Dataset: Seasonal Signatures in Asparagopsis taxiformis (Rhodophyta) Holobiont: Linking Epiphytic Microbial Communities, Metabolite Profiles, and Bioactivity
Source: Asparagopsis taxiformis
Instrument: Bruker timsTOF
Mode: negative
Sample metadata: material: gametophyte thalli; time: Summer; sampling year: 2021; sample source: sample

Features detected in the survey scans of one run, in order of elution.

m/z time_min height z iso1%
288.737 6.58 3.4e3 - -
126.922 6.61 4.1e4 - -
124.924 6.61 4.1e4 - -
138.940 6.61 3.9e4 - -
140.938 6.61 3.8e4 - -
446.708 6.61 1.6e4 - -
386.688 6.61 1.5e4 - -
432.693 6.61 1.3e4 - -
384.690 6.61 1.1e4 - -
448.707 6.61 9.8e3 - -
444.711 6.61 9.6e3 - -
388.686 6.61 8.8e3 - -
434.691 6.61 8.7e3 - -
430.695 6.61 8.4e3 - -
286.739 6.61 6.4e3 - -
418.660 6.63 1.3e4 - -
445.186 6.65 1.3e4 1 30
422.657 6.65 5.8e3 - -
465.091 6.65 5.1e3 - -
294.762 6.65 4.9e3 - -
467.089 6.65 4.7e3 - -
702.407 6.65 4.5e3 - -
704.404 6.65 4.4e3 - -
265.108 6.65 3.8e3 - -
544.966 6.67 1.5e4 - -
293.178 6.67 1.0e4 1 17
480.969 6.67 6.0e3 - -
329.061 6.67 6.0e3 - -
416.662 6.67 5.3e3 - -
327.063 6.67 5.0e3 - -
238.753 6.69 1.4e4 - -
240.751 6.69 1.4e4 - -
242.749 6.69 5.0e3 - -
424.666 6.69 4.8e3 - -
236.755 6.69 4.7e3 - -
140.978 6.69 3.4e3 - -
265.147 6.73 6.1e3 - -
126.905 6.74 3.1e5 - -
380.714 6.74 4.8e3 - -
188.905 6.74 4.1e3 - -
512.683 6.78 3.4e3 - -
291.200 6.80 6.1e3 - -
211.134 6.82 3.3e4 1 13
167.144 6.82 9.2e3 - -
154.063 6.82 6.2e3 - -
258.843 6.82 5.3e3 - -
296.841 6.86 1.3e4 - -
298.840 6.86 1.1e4 - -
373.118 6.86 4.1e3 - -
371.120 6.86 4.1e3 - -
594.963 6.91 5.1e3 - -
240.752 6.96 1.9e4 - -
311.169 6.96 1.0e4 1 24
422.738 6.96 6.4e3 - -
236.755 6.96 6.3e3 - -
424.736 6.96 6.0e3 - -
242.749 6.96 5.8e3 - -
238.753 6.98 1.9e4 - -
285.207 7.00 6.9e3 1 23
122.967 7.00 6.2e3 - -
214.835 7.00 4.3e3 - -
274.181 7.02 4.0e3 - -
344.828 7.04 4.0e4 1 8
199.170 7.04 2.2e4 1 13
470.724 7.10 1.6e4 - -
138.875 7.10 3.7e3 - -
182.825 7.12 3.5e4 - -
180.827 7.12 1.9e4 - -
184.823 7.12 1.9e4 - -
284.734 7.12 3.7e3 - -
142.917 7.12 3.6e3 - -
120.909 7.12 3.5e3 - -
118.911 7.14 3.5e3 - -
136.877 7.16 3.5e3 - -
250.753 7.16 3.4e3 - -
325.184 7.21 1.7e4 1 19
355.094 7.21 7.9e3 - -
321.210 7.21 5.8e3 - -
357.093 7.23 7.5e3 - -
275.169 7.23 4.2e3 - -
293.178 7.26 8.4e3 - -
421.226 7.28 3.8e4 1 21
299.223 7.30 5.9e3 - -
244.828 7.42 3.9e3 - -
421.101 7.44 3.9e3 - -
339.200 7.46 2.5e4 1 25
423.100 7.46 3.5e3 - -
213.186 7.51 9.7e3 - -
653.300 7.51 4.3e3 - -
337.205 7.55 7.9e3 - -
343.191 7.58 2.4e4 1 22
369.300 7.60 3.8e3 - -
313.238 7.64 1.8e4 1 22
401.149 7.64 4.4e3 - -
399.151 7.64 4.2e3 - -
297.243 7.69 2.1e4 1 20
381.231 7.69 6.7e3 - -
473.282 7.71 1.3e4 1 30
421.101 7.75 1.8e4 1 26
385.124 7.75 8.7e3 - -
299.201 7.75 8.1e3 1 20
383.125 7.75 7.8e3 - -
303.200 7.75 3.7e3 - -
425.257 7.79 3.8e3 - -
321.210 7.80 3.5e3 - -
233.154 7.86 1.1e4 - -
239.201 7.88 8.4e3 - -
255.233 7.92 1.0e5 1 19
119.035 7.92 1.4e4 - -
144.975 7.92 4.2e3 - -
100.987 7.92 3.9e3 - -
399.120 7.98 3.7e3 - -
401.118 7.98 3.4e3 - -
227.201 7.99 2.6e5 1 15
353.778 8.01 8.3e3 - -
351.780 8.01 7.8e3 - -
536.795 8.05 4.3e3 - -
534.798 8.05 4.1e3 - -
250.144 8.11 1.1e4 - -
205.160 8.27 1.9e5 1 15
413.155 8.27 5.5e3 - -
411.157 8.27 4.9e3 - -
384.890 8.29 6.4e3 - -
666.058 8.29 3.6e3 - -
382.892 8.29 3.4e3 - -
281.248 8.32 2.4e4 1 23
253.217 8.34 9.0e4 1 17
291.197 8.37 1.6e4 - -
327.254 8.41 4.6e3 - -
379.275 8.43 5.4e3 - -
429.690 8.44 6.9e3 - -
429.247 8.44 4.0e3 - -
431.688 8.46 8.8e3 - -
433.686 8.46 6.0e3 - -
429.150 8.46 5.2e3 - -
427.152 8.46 4.5e3 - -
241.217 8.48 2.1e5 1 16
353.306 8.53 4.5e4 1 21
279.233 8.55 4.4e4 1 21
343.267 8.57 3.5e3 - -
433.331 8.60 3.9e3 - -
486.813 8.64 4.2e3 - -
439.306 8.71 8.4e3 1 30
500.942 8.73 9.9e3 - -
351.290 8.76 2.1e4 1 23
352.322 8.76 1.4e4 - -
412.343 8.76 1.3e4 - -
484.304 8.76 1.2e4 - -
267.233 8.79 1.8e4 1 18
119.035 8.82 4.2e4 - -
105.019 8.82 9.7e3 - -
423.261 8.82 6.4e3 - -
428.338 8.82 4.0e3 - -
341.270 8.82 3.9e3 - -
467.231 8.85 5.0e3 - -
534.302 8.88 7.0e3 - -
658.277 8.94 1.5e4 1 29
672.292 8.94 1.4e4 1 27
295.226 8.94 4.0e3 - -
255.233 8.97 2.7e6 1 17
585.528 8.97 3.4e4 1 44
729.624 8.97 7.3e3 1 58
561.437 8.97 6.0e3 1 53
323.221 8.97 5.4e3 - -
663.504 8.97 4.7e3 1 51
313.191 8.97 4.6e3 - -
337.236 8.97 4.4e3 - -
345.072 8.97 4.1e3 - -
690.282 9.12 2.9e4 1 29
264.160 9.12 5.9e3 - -
303.232 9.12 5.8e3 - -
447.236 9.12 4.8e3 - -
281.248 9.16 5.1e5 1 20
655.420 9.16 6.6e4 1 45
691.396 9.16 2.6e4 - -
611.543 9.16 8.5e3 1 35
468.225 9.19 8.9e3 1 44
432.247 9.19 8.5e3 - -
434.246 9.19 7.7e3 - -
470.222 9.22 1.1e4 1 39
476.275 9.22 6.5e3 1 30
333.125 9.22 5.5e3 - -
331.128 9.22 5.3e3 - -
410.265 9.25 3.8e3 - -
443.241 9.28 6.3e4 - -
695.310 9.28 2.4e4 - -
680.317 9.28 9.2e3 - -
496.281 9.28 5.6e3 1 29
556.300 9.28 4.7e3 - -
460.345 9.28 4.6e3 - -
700.323 9.31 9.5e4 1 32
516.287 9.31 1.3e4 1 33
686.307 9.34 1.4e5 1 30
408.267 9.34 4.3e4 - -
666.302 9.34 4.4e3 1 37
409.264 9.38 1.5e4 - -
640.301 9.38 9.8e3 - -
172.910 9.38 9.7e3 - -
455.271 9.38 4.6e3 1 47
439.415 9.38 3.8e3 - -
